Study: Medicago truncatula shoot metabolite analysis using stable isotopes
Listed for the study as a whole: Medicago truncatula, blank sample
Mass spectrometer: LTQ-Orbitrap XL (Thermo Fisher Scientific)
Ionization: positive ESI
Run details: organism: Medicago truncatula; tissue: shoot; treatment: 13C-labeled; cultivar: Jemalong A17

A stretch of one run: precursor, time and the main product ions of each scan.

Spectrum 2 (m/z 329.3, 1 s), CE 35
MZ                 Relative intensity
284.3              24
311.2              999
312.2              55
329.1              466

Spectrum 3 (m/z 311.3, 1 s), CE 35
MZ                 Relative intensity
97.1               276
99.1               938
111.1              168
127.1              999
129.1              161
143.1              186
157.2              224
171.2              220
185.1              228
199.2              255
213.3              243
227.2              243
231.0              123
241.3              196

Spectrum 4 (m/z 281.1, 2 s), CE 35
MZ                 Relative intensity
249.1              66
265.1              999
267.1              24

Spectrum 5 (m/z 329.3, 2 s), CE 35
MZ                 Relative intensity
190.3              115
246.2              145
271.5              97
273.5              117
274.2              123
286.2              127
288.3              228
289.2              172
300.4              162
302.4              157
312.2              999
313.5              238
315.3              314
321.1              102

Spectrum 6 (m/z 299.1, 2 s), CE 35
MZ                 Relative intensity
135.0              123
159.2              111
175.1              132
199.1              110
201.3              102
203.4              143
215.2              109
228.1              143
243.3              233
257.2              237
271.5              105
281.4              666
283.1              999
284.2              392

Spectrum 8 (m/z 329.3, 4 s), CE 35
MZ                 Relative intensity
311.3              999
312.3              31
329.2              418

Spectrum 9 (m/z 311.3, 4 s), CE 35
MZ                 Relative intensity
97.0               260
99.0               865
111.2              156
127.2              999
143.0              155
157.2              176
171.2              225
185.2              196
199.2              238
213.2              220
227.2              225
231.0              126
241.2              194
259.1              122

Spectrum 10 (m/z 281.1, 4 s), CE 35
MZ                 Relative intensity
249.1              67
265.0              999
267.1              23

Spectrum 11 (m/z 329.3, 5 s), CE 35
MZ                 Relative intensity
246.1              101
260.2              118
274.3              222
286.2              94
287.2              126
287.9              111
288.8              106
300.6              145
301.5              101
302.2              157
312.3              999
313.5              135
315.4              297
329.5              165

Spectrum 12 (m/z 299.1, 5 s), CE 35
MZ                 Relative intensity
135.1              95
177.3              88
185.2              93
189.3              137
203.2              185
211.2              107
215.3              153
229.1              104
243.2              117
255.3              142
270.4              119
271.3              172
281.2              307
283.2              999

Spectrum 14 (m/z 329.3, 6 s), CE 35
MZ                 Relative intensity
311.2              999
312.4              40
315.4              31
329.2              539

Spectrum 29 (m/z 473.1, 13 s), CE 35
MZ                 Relative intensity
287.6              999

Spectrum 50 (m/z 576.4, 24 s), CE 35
MZ                 Relative intensity
294.0              999

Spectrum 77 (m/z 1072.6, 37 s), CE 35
MZ                 Relative intensity
507.1              999

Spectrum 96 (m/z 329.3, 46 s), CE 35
MZ                 Relative intensity
146.3              999

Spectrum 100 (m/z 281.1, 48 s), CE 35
MZ                 Relative intensity
249.1              84
265.1              999
266.9              42

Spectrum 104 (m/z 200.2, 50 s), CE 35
MZ                 Relative intensity
75.1               999

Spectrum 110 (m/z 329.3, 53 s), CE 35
MZ                 Relative intensity
311.4              292
329.4              999

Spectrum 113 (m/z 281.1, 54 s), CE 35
MZ                 Relative intensity
249.0              97
265.1              999
267.1              73

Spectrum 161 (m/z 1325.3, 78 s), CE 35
MZ                 Relative intensity
657.4              999

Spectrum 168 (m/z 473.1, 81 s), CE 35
MZ                 Relative intensity
436.8              999

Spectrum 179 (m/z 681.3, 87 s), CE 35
MZ                 Relative intensity
264.2              999

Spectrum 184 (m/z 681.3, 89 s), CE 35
MZ                 Relative intensity
406.4              999

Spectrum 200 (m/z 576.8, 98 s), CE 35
MZ                 Relative intensity
428.7              999

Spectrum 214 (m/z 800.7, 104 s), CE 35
MZ                 Relative intensity
339.5              999

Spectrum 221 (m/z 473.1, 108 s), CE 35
MZ                 Relative intensity
398.7              999

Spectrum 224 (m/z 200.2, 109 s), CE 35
MZ                 Relative intensity
73.1               999

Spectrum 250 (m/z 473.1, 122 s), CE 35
MZ                 Relative intensity
446.8              999

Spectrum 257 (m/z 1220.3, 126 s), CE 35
MZ                 Relative intensity
495.8              999

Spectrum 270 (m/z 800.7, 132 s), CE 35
MZ                 Relative intensity
779.7              999

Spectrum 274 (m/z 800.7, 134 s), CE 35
MZ                 Relative intensity
492.4              999

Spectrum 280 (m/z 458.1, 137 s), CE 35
MZ                 Relative intensity
122.3              999

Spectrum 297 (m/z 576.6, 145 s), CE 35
MZ                 Relative intensity
197.1              250
335.5              999

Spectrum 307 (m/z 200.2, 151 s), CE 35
MZ                 Relative intensity
112.0              999

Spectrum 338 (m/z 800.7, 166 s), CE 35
MZ                 Relative intensity
473.7              999

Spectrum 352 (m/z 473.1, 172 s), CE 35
MZ                 Relative intensity
156.9              999

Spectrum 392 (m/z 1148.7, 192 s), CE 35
MZ                 Relative intensity
924.5              999

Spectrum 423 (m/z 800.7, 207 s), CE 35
MZ                 Relative intensity
604.4              999

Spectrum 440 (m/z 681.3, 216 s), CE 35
MZ                 Relative intensity
528.3              999

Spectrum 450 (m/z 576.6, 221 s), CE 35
MZ                 Relative intensity
209.8              999

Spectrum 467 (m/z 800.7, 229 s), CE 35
MZ                 Relative intensity
780.9              999

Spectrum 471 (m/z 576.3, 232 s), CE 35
MZ                 Relative intensity
415.8              999

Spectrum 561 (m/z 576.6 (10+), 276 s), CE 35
MZ                 Relative intensity
1759.4             999

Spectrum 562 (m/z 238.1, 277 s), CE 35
MZ                 Relative intensity
145.0              999

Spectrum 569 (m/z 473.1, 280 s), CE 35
MZ                 Relative intensity
391.5              999

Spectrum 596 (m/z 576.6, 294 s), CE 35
MZ                 Relative intensity
165.5              999

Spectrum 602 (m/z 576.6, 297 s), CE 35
MZ                 Relative intensity
221.8              999

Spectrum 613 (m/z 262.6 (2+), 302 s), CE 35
MZ                 Relative intensity
217.1              208
220.0              271
221.0              999
222.0              480
223.0              153
240.2              151
241.3              387
243.1              333
244.2              180
245.1              518
246.2              164
249.2              148
250.2              184
251.2              144

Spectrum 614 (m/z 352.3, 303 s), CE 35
MZ                 Relative intensity
127.1              23
128.1              23
261.4              28
307.2              44
310.4              25
311.5              154
312.3              927
329.3              172
330.1              999
335.1              65
341.4              32

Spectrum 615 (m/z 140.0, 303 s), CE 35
MZ                 Relative intensity
82.0               84
96.0               373
98.1               117
98.9               999
112.0              211
118.9              594
119.6              219
122.1              670
123.1              87
126.0              72
127.8              392
128.5              115
131.2              67
140.1              113

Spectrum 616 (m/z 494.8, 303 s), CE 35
MZ                 Relative intensity
427.2              80
431.2              68
449.3              386
451.3              73
453.8              999
462.8              88
463.7              135
468.6              122
470.9              114
476.5              135
477.3              287
479.4              75
481.0              156
491.6              70

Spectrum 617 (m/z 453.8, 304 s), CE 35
MZ                 Relative intensity
300.1              169
337.3              237
363.8              565
391.1              230
406.7              278
409.1              371
412.2              479
430.6              191
431.2              252
435.3              999
436.2              400
439.5              452
441.7              290
445.2              187

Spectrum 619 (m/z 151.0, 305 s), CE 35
MZ                 Relative intensity
110.0              999
111.0              108
128.0              82
131.9              21
133.1              21

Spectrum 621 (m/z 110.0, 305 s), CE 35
MZ                 Relative intensity
65.9               513
69.0               65
81.9               342
89.5               999
98.4               588

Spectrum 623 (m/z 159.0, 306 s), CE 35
MZ                 Relative intensity
96.9               999
100.8              38
107.0              40
113.0              50
114.1              24
115.0              210
116.9              71
118.0              110
128.9              66
131.0              45
138.2              81
141.0              95
142.1              22
146.9              48

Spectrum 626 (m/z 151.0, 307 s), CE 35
MZ                 Relative intensity
110.0              999
127.9              72
133.1              27
134.1              72

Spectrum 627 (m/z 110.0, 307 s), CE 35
MZ                 Relative intensity
65.9               621
68.4               31
69.1               76
81.9               415
89.5               999
98.4               612

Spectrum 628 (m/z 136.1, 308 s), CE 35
MZ                 Relative intensity
60.9               420
76.0               282
89.0               951
118.1              329
119.1              999
127.0              37

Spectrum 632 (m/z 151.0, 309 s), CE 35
MZ                 Relative intensity
109.9              999
128.0              87
133.1              77
134.1              389

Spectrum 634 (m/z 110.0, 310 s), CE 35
MZ                 Relative intensity
65.9               764
69.0               106
81.9               561
89.4               999
98.3               693
